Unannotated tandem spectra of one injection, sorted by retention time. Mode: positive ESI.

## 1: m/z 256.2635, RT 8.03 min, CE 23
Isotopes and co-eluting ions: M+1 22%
{"masses": [256.2632],
 "heights": [100]}

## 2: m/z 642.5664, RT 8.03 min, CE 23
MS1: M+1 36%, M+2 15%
{"masses": [102.1275, 172.0316, 191.1067, 202.0657, 206.9391, 261.7769, 453.3917, 493.1562, 642.5735],
 "heights": [52, 49, 80, 100, 45, 50, 47, 52, 85]}

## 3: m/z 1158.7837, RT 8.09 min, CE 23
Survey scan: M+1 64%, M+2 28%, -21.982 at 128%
{"masses": [1158.7830],
 "heights": [100]}

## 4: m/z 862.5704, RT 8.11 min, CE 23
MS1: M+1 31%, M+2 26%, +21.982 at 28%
{"masses": [184.0731, 361.2733, 775.5192, 803.5443],
 "heights": [100, 17, 5, 5]}

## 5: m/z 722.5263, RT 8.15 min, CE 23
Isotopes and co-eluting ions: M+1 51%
{"masses": [184.0732, 551.3281, 607.3904, 663.4526, 664.4550, 722.5239],
 "heights": [6, 17, 68, 100, 5, 6]}

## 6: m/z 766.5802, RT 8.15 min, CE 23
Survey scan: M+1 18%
{"masses": [85.1011, 102.1276, 103.1310, 184.0733, 264.2685, 586.5911, 608.3942, 609.3968, 664.4565, 665.4592, 766.5717],
 "heights": [5, 100, 25, 10, 18, 6, 6, 13, 6, 23, 7]}

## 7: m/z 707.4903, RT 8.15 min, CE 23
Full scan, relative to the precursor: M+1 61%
{"masses": [184.0733, 185.0770, 551.3286, 566.5588, 607.3892, 663.4517, 707.4919],
 "heights": [100, 11, 12, 17, 37, 54, 22]}

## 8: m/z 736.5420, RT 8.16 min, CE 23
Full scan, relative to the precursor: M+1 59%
{"masses": [184.0732, 185.0771, 186.0782, 551.3286, 607.3903, 608.3940, 663.4526, 664.4511],
 "heights": [52, 13, 4, 18, 62, 4, 100, 5]}

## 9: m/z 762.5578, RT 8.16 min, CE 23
{"masses": [100.1120, 184.0732],
 "heights": [16, 100]}

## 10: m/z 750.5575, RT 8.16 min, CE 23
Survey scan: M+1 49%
{"masses": [88.1121, 89.1154, 120.9662, 146.9817, 164.0083, 361.2733, 589.5543, 606.5516, 609.3973, 611.5365, 628.5350, 665.4597, 685.4347, 709.5131],
 "heights": [79, 17, 5, 9, 34, 13, 10, 6, 8, 8, 25, 12, 8, 100]}

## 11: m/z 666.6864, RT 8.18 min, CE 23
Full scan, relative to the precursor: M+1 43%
{"masses": [102.1276, 281.2950, 299.3052, 309.3260, 327.3367, 497.2726, 498.2747, 552.3314, 553.3339, 554.3370, 565.5657, 609.3965, 610.3996, 611.4034],
 "heights": [14, 6, 5, 6, 4, 13, 14, 6, 42, 68, 59, 32, 100, 5]}

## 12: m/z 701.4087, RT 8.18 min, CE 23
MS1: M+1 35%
{"masses": [184.0730, 228.9570, 228.9702, 701.4083],
 "heights": [1, 1, 1, 100]}

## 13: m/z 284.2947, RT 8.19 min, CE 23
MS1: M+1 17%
{"masses": [284.2945],
 "heights": [100]}

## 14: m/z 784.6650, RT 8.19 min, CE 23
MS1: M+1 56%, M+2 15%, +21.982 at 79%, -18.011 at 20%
{"masses": [146.9816, 184.0732, 264.2686, 586.5911, 601.5151, 604.6016, 725.5062, 766.6532],
 "heights": [5, 100, 13, 5, 9, 11, 17, 9]}

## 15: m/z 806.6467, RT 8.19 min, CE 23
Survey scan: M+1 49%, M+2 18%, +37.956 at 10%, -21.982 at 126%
{"masses": [184.0733, 719.4586, 747.4837, 806.6464],
 "heights": [4, 1, 1, 100]}

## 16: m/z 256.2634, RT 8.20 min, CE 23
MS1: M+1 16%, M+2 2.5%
{"masses": [256.2631],
 "heights": [100]}

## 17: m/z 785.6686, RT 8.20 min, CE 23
{"masses": [184.0731, 726.5099],
 "heights": [100, 4]}

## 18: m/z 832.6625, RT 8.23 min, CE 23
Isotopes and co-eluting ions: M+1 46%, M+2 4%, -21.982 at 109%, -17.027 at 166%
{"masses": [184.0733, 355.0695, 649.5156, 773.5062, 832.6619],
 "heights": [1, 1, 1, 1, 100]}

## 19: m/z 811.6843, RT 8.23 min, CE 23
{"masses": [146.9816, 184.0731, 628.5343, 631.6213, 752.5248, 793.6722],
 "heights": [4, 100, 12, 4, 21, 4]}

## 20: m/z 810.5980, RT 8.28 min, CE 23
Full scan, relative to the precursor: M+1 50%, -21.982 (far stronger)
{"masses": [86.0964, 146.9818, 184.0733, 605.5495, 627.5313, 627.5872, 630.6178, 750.5773, 751.5168, 751.5801, 810.5903],
 "heights": [9, 12, 54, 6, 34, 6, 3, 6, 58, 10, 100]}

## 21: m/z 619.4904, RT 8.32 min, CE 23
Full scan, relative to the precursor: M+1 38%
{"masses": [619.4888],
 "heights": [100]}

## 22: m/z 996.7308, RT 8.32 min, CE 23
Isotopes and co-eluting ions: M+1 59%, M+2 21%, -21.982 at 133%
{"masses": [996.7318],
 "heights": [100]}

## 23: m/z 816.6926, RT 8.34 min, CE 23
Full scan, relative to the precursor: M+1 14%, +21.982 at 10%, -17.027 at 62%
{"masses": [184.0732, 185.0770, 186.0777],
 "heights": [100, 28, 17]}

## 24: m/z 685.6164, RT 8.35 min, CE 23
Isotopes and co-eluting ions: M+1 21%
{"masses": [88.1121, 221.0844, 225.0431, 228.9593, 239.0947, 341.0179, 355.0693, 356.0695, 357.0674, 359.0278, 360.0287, 429.0884, 430.0894, 431.0860],
 "heights": [26, 20, 14, 11, 15, 15, 53, 45, 18, 38, 34, 70, 100, 54]}

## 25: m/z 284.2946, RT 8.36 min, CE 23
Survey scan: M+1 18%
{"masses": [284.2945],
 "heights": [100]}

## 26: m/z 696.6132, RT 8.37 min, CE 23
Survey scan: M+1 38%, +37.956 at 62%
{"masses": [75.9199, 83.1094, 100.1122, 163.9170, 228.9685, 248.1207, 311.2960, 504.4309],
 "heights": [27, 31, 100, 31, 76, 26, 65, 31]}

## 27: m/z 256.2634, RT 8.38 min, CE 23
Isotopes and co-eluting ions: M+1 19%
{"masses": [256.2632],
 "heights": [100]}

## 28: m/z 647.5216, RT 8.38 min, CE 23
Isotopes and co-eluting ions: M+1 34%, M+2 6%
{"masses": [647.5206],
 "heights": [100]}

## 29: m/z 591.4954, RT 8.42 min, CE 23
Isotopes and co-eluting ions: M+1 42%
{"masses": [591.4980],
 "heights": [100]}

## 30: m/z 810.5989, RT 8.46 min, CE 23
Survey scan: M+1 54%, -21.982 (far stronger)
{"masses": [86.0964, 146.9817, 184.0732, 605.5501, 627.5310, 627.5867, 750.5760, 751.5153, 751.5787, 810.5891],
 "heights": [8, 12, 98, 7, 33, 5, 5, 49, 14, 100]}

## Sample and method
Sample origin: Homo sapiens
Mass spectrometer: Thermo Orbitrap Exploris 240
Preparation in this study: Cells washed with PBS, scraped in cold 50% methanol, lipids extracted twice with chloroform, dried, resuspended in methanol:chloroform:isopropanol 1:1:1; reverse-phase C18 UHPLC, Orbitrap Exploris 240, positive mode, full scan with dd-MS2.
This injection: treatment: mock infection; time: 24 hours post infection; material: cultured fibroblast cells; strain: HFF-hTERT fibroblasts; sample source: Primary human fibroblast cells (HFF)
Dataset: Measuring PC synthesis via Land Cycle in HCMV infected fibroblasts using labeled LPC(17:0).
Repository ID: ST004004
